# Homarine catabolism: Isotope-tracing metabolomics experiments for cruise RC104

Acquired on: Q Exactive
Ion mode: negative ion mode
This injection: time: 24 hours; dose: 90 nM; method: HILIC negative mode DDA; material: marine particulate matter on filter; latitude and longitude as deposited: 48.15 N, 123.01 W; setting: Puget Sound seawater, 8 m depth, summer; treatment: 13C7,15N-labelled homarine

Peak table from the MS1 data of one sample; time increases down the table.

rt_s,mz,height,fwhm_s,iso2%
848,265.9096,2.3e4,8,-
848,125.0344,2.2e4,8,-
848,198.0777,2.1e4,5,-
848,177.0772,2.0e4,13,-
848,202.0726,2.0e4,7,-
848,133.0395,1.9e4,14,-
848,112.0391,1.9e4,5,-
848,187.0616,1.8e4,15,-
848,127.0500,1.8e4,14,-
848,152.0454,1.7e4,11,-
848,146.0348,1.7e4,14,-
848,211.7862,1.6e4,17,-
848,123.0187,1.5e4,10,-
848,135.0551,1.5e4,14,-
848,110.0428,1.4e4,18,-
848,232.9641,1.2e4,14,-
849,214.9330,3.8e4,37,-
849,76.9866,2.0e4,8,-
849,173.0459,1.6e4,10,-
849,190.0724,1.4e4,18,-
849,100.0027,1.2e4,11,-
852,180.9571,4.9e4,112,-
852,212.0254,1.8e4,24,-
852,216.9804,1.8e4,9,-
852,239.1395,1.3e4,11,-
853,199.9563,1.1e4,9,-
854,665.2142,1.9e4,22,-
854,89.0131,1.3e4,9,-
857,176.9316,5.5e4,8,-
857,210.9072,4.3e4,5,-
858,131.0351,4.3e4,10,-
858,110.0346,4.2e4,9,-
858,150.0661,3.5e4,6,-
858,149.0457,3.1e4,6,-
858,168.9802,2.0e4,5,-
862,211.2784,8.0e4,5,-
863,212.8741,8.2e4,5,-
863,68.0124,8.0e4,10,-
864,158.0072,9.1e4,53,-
867,194.9767,8.3e4,6,-
